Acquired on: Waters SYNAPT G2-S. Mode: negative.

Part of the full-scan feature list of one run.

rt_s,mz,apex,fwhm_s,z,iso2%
798,418.881,6.5e2,36,-,-
798,390.879,6.4e2,76,-,-
798,848.723,6.2e2,25,-,-
798,642.762,6.0e2,53,-,-
798,170.945,5.9e2,20,-,-
798,848.761,5.7e2,17,-,-
798,831.744,5.2e2,17,-,-
798,794.707,5.0e2,20,-,-
798,644.762,4.9e2,20,-,-
798,586.801,4.8e2,20,-,-
798,726.723,3.8e2,53,-,-
798,670.766,3.5e2,25,-,-
798,342.872,2.9e2,32,-,-
798,792.763,2.7e2,20,-,-
798,136.861,2.7e2,24,-,-
802,458.866,1.0e3,36,-,-
802,492.811,2.6e2,32,-,-
806,333.894,9.8e2,20,-,-
806,114.989,6.5e2,25,-,-
811,134.865,1.0e3,53,-,-
811,132.868,7.5e2,48,-,-
811,118.926,5.8e2,17,-,-
814,168.989,1.0e3,25,-,-
814,221.842,8.2e2,12,-,-
814,184.877,8.0e2,12,-,-
814,311.833,3.7e2,15,-,-
819,323.854,7.4e2,36,-,-
819,229.874,7.1e2,43,-,-
819,342.824,6.1e2,20,-,-
819,161.926,5.2e2,44,-,-
819,452.813,5.0e2,12,-,-
819,211.908,4.5e2,20,-,-
819,339.827,4.5e2,31,-,-
819,227.895,4.4e2,16,-,-
819,136.863,3.6e2,36,-,-
819,247.893,3.1e2,23,-,-
819,340.829,3.0e2,20,-,-
819,416.846,2.9e2,28,-,-
819,193.918,2.8e2,24,-,-
819,275.906,2.6e2,23,-,-
822,218.868,1.0e3,24,-,-
822,167.918,1.0e3,28,-,-
822,243.880,1.0e3,44,-,-
822,149.908,9.8e2,36,-,-
822,488.827,9.5e2,24,-,-
822,163.941,8.8e2,39,-,-
822,395.779,8.8e2,20,-,-
822,215.869,8.6e2,20,-,-
822,482.809,7.8e2,16,-,-
822,418.844,7.7e2,24,-,-
822,233.931,7.4e2,39,-,-
822,492.804,6.7e2,28,-,-
822,191.936,6.6e2,15,-,-
822,463.767,6.4e2,12,-,-
822,310.932,5.8e2,59,-,-
822,162.933,5.2e2,31,-,-
822,618.785,5.0e2,15,-,-
822,436.811,5.0e2,36,-,-
822,550.798,4.9e2,15,-,-
822,495.739,4.8e2,15,-,-
822,537.770,4.6e2,20,-,-
822,375.843,4.5e2,24,-,-
822,388.802,3.7e2,23,-,-
822,531.756,3.7e2,12,-,-
822,391.842,3.6e2,20,-,-
822,339.867,3.4e2,31,-,-
822,599.740,3.1e2,25,-,-
822,128.878,3.1e2,24,-,-
822,348.859,2.9e2,28,-,-
822,190.874,2.8e2,20,-,-
822,508.777,2.1e2,47,-,-
822,245.894,2.1e2,20,-,-
822,667.728,1.9e2,23,-,-
826,294.830,1.0e3,33,-,-
826,117.936,6.9e2,31,-,-
826,605.754,6.8e2,20,-,-
826,185.885,6.7e2,28,-,-
826,137.899,5.3e2,20,-,-
826,260.863,5.1e2,31,-,-
826,407.814,4.1e2,36,-,-
826,556.814,3.8e2,47,-,-
826,231.870,3.4e2,64,-,-
826,595.697,3.4e2,20,-,-
826,174.878,3.1e2,28,-,-
826,524.743,3.0e2,28,-,-
826,359.872,3.0e2,23,-,-
826,440.792,2.0e2,39,-,-
826,456.786,2.0e2,47,-,-
831,258.916,6.3e2,20,-,-
831,443.829,3.1e2,43,-,-
831,776.638,3.1e2,23,-,-
831,392.778,2.7e2,20,-,-
831,197.901,2.5e2,20,-,-
831,624.802,2.2e2,28,-,-
831,152.895,2.1e2,41,-,-
831,387.874,1.9e2,24,-,-
831,440.888,1.9e2,33,-,-
831,478.773,1.6e2,24,-,-
831,582.775,1.5e2,31,-,-
831,634.748,1.5e2,16,-,-
834,397.859,7.0e2,56,-,-
834,285.908,5.6e2,28,-,-
834,237.907,5.2e2,36,-,-
834,152.923,3.8e2,31,-,-
834,354.836,3.6e2,28,-,-
834,335.890,2.6e2,28,-,-
834,574.761,1.7e2,20,-,-
834,543.786,1.6e2,51,-,-
834,427.860,1.2e2,28,-,-
839,410.814,3.1e2,51,-,-
839,297.901,2.7e2,35,-,-
839,475.800,1.9e2,39,-,-
842,329.871,3.6e2,28,-,-
842,273.889,1.8e2,31,-,-
842,679.763,1.7e2,41,-,-
847,180.914,2.6e2,28,-,-
847,437.850,1.8e2,41,-,-
847,502.795,1.6e2,23,-,-
850,263.859,2.4e2,31,-,-
850,281.854,1.7e2,31,-,-
854,459.842,2.1e2,39,-,-
854,452.921,2.0e2,55,-,-
854,491.808,1.6e2,62,-,-
854,455.861,1.4e2,28,-,-
858,316.949,5.6e2,56,-,-
858,241.906,2.4e2,47,-,-
858,267.898,1.2e2,28,-,-
862,316.887,1.7e2,24,-,-
862,264.876,1.7e2,36,-,-
862,375.844,1.6e2,24,-,-
866,377.857,2.5e2,60,-,-
866,291.865,1.3e2,31,-,-
870,331.862,1.8e2,44,-,-
878,241.894,2.5e2,39,-,-
